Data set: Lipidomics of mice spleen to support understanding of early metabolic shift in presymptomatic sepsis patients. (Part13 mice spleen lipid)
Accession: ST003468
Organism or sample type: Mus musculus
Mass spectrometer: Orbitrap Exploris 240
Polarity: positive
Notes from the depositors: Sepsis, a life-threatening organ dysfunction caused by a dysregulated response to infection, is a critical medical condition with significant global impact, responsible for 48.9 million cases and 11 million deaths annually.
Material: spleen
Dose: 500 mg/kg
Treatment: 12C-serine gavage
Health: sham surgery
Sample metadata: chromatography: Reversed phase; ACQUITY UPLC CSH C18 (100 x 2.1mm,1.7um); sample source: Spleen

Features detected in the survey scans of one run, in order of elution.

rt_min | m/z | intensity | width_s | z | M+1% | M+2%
10.94 | 662.572 | 4.6e5 | 10 | 1 | 51 | -
10.94 | 742.573 | 4.1e5 | 13 | - | - | -
10.96 | 1105.171 | 1.5e6 | 15 | - | - | -
10.96 | 836.617 | 5.3e5 | 10 | 1 | 67 | -
10.96 | 1134.198 | 4.4e5 | 11 | - | - | -
10.97 | 1107.169 | 9.2e5 | 16 | 1 | 73 | -
10.97 | 814.623 | 7.4e5 | 12 | 1 | 23 | -
10.97 | 766.536 | 5.0e5 | 10 | - | - | -
10.99 | 1132.201 | 4.6e5 | 12 | - | - | -
11.00 | 812.616 | 5.4e6 | 12 | 1 | 54 | -
11.00 | 1160.232 | 6.8e5 | 12 | 1 | 92 | 104
11.00 | 1133.202 | 5.4e5 | 11 | - | - | -
11.03 | 878.245 | 3.0e6 | 11 | 1 | 83 | 63
11.05 | 801.162 | 4.0e5 | 9 | 1 | 72 | 65
11.06 | 776.559 | 4.1e6 | 11 | 1 | 47 | -
11.06 | 774.539 | 5.6e5 | 11 | - | - | -
11.06 | 1181.188 | 4.4e5 | 11 | 1 | 59 | -
11.09 | 768.590 | 5.7e5 | 14 | - | - | -
11.10 | 726.250 | 3.8e5 | 9 | - | - | -
11.11 | 774.253 | 2.1e6 | 11 | - | - | -
11.12 | 775.254 | 1.7e6 | 10 | 1 | 67 | 32
11.12 | 1178.188 | 4.9e5 | 11 | 1 | 113 | -
11.13 | 968.205 | 4.7e6 | 11 | 1 | 88 | 83
11.13 | 1024.269 | 6.0e5 | 10 | 1 | 84 | 74
11.17 | 1072.234 | 5.4e6 | 11 | 1 | 94 | 92
11.17 | 996.237 | 1.1e6 | 8 | 1 | 86 | -
11.17 | 1071.218 | 5.2e5 | 4 | - | - | -
11.17 | 1070.216 | 4.4e5 | 5 | - | - | -
11.19 | 1100.266 | 3.9e6 | 24 | 1 | 96 | 103
11.20 | 1086.250 | 1.3e6 | 24 | 1 | 106 | 104
11.20 | 1067.132 | 6.7e5 | 24 | 1 | 57 | 39
11.20 | 1065.133 | 6.0e5 | 22 | 1 | 96 | -
11.26 | 778.574 | 1.1e6 | 25 | 1 | 53 | -
11.27 | 1148.306 | 9.4e5 | 11 | 1 | 114 | -
11.27 | 824.616 | 7.1e5 | 13 | 1 | 53 | 17
11.29 | 838.632 | 1.1e6 | 21 | 1 | 57 | 18
11.31 | 850.251 | 2.0e6 | 14 | 1 | 79 | 66
11.31 | 776.231 | 8.5e5 | 10 | 1 | 70 | 56
11.33 | 1226.323 | 4.6e5 | 13 | 1 | 55 | -
11.37 | 1222.325 | 8.6e5 | 12 | 1 | 102 | -
11.37 | 878.271 | 4.6e5 | 9 | 1 | 54 | -
11.40 | 841.216 | 6.1e5 | 10 | 1 | 29 | -
11.41 | 855.149 | 2.7e6 | 11 | 1 | 75 | 69
11.41 | 817.193 | 2.5e6 | 10 | - | - | -
11.41 | 859.147 | 6.1e5 | 12 | 1 | 46 | -
11.41 | 877.268 | 5.3e5 | 13 | - | - | -
11.42 | 866.249 | 6.0e5 | 11 | 1 | 45 | -
11.44 | 818.194 | 1.8e6 | 11 | 1 | 80 | -
11.44 | 876.267 | 6.9e5 | 11 | - | - | -
11.45 | 862.251 | 3.3e6 | 11 | 1 | 80 | 72
11.45 | 860.237 | 4.7e5 | 9 | - | - | -
11.49 | 1086.292 | 4.3e5 | 7 | - | - | -
11.52 | 1058.256 | 2.0e6 | 11 | 1 | 92 | 87
11.52 | 773.625 | 6.0e5 | 20 | - | - | -
11.54 | 754.575 | 1.3e6 | 13 | 1 | 44 | 12
11.54 | 1114.318 | 3.9e5 | 10 | 1 | 108 | 101
11.55 | 796.622 | 2.8e6 | 15 | 1 | 52 | 15
11.55 | 772.621 | 1.2e6 | 20 | - | - | -
11.55 | 879.245 | 4.1e5 | 10 | - | - | -
11.58 | 1012.266 | 6.6e5 | 14 | 1 | 87 | 84
11.58 | 878.247 | 4.8e5 | 12 | - | - | -
11.59 | 1040.293 | 5.5e5 | 10 | 1 | 90 | 91
11.60 | 984.237 | 5.3e6 | 13 | 1 | 90 | 84
11.65 | 774.253 | 1.9e6 | 19 | 1 | 69 | 51
11.66 | 822.637 | 5.1e5 | 17 | 1 | 55 | 17
11.66 | 777.247 | 5.1e5 | 19 | - | - | -
11.67 | 1103.265 | 1.9e6 | 17 | 1 | 58 | 28
11.68 | 1104.175 | 6.9e5 | 19 | 1 | 101 | -
11.69 | 1100.266 | 2.7e6 | 17 | 1 | 105 | 101
11.74 | 702.543 | 1.5e6 | 15 | 1 | 44 | -
11.75 | 1148.307 | 5.4e5 | 13 | 1 | 101 | 108
11.75 | 800.616 | 4.9e5 | 14 | 1 | 46 | 14
11.76 | 794.569 | 7.9e5 | 12 | 1 | 55 | 20
11.76 | 1067.132 | 5.1e5 | 19 | 1 | 64 | -
11.77 | 1086.249 | 1.0e6 | 18 | 1 | 84 | 88
11.77 | 1065.133 | 4.7e5 | 19 | - | - | -
11.79 | 1118.222 | 5.3e5 | 16 | 1 | 95 | 98
11.80 | 770.569 | 1.9e6 | 12 | 1 | 45 | 13
11.80 | 780.590 | 5.8e5 | 15 | 1 | 51 | -
11.81 | 1072.234 | 2.5e6 | 17 | 1 | 102 | 99
11.84 | 1066.134 | 5.0e5 | 19 | - | - | -
11.86 | 960.361 | 4.7e5 | 11 | 1 | 89 | 85
11.95 | 1134.255 | 1.4e6 | 13 | 1 | 107 | 108
11.95 | 1190.316 | 8.2e5 | 11 | - | - | -
11.95 | 1162.290 | 6.9e5 | 9 | 1 | 109 | 106
11.95 | 774.540 | 5.7e5 | 12 | 1 | 54 | 16
11.96 | 838.632 | 2.4e6 | 14 | 1 | 50 | 17
11.96 | 1191.317 | 1.0e6 | 10 | 1 | 90 | 62
11.97 | 1132.329 | 7.3e5 | 11 | 1 | 104 | 95
11.99 | 1077.271 | 8.3e5 | 13 | 1 | 96 | -
12.02 | 1076.272 | 8.0e5 | 11 | - | - | -
12.03 | 788.269 | 2.8e6 | 11 | 1 | 72 | 59
12.04 | 728.230 | 6.8e5 | 12 | 1 | 71 | 47
12.04 | 786.656 | 4.3e5 | 13 | 1 | 30 | -
12.04 | 792.266 | 3.8e5 | 11 | 1 | 43 | -
12.08 | 759.638 | 2.8e6 | 14 | 1 | 51 | -
12.08 | 785.653 | 8.8e5 | 14 | - | - | -
12.08 | 950.201 | 6.4e5 | 11 | - | - | -
12.08 | 1058.256 | 6.2e5 | 18 | - | - | -
12.09 | 1017.265 | 1.1e6 | 13 | 1 | 35 | -
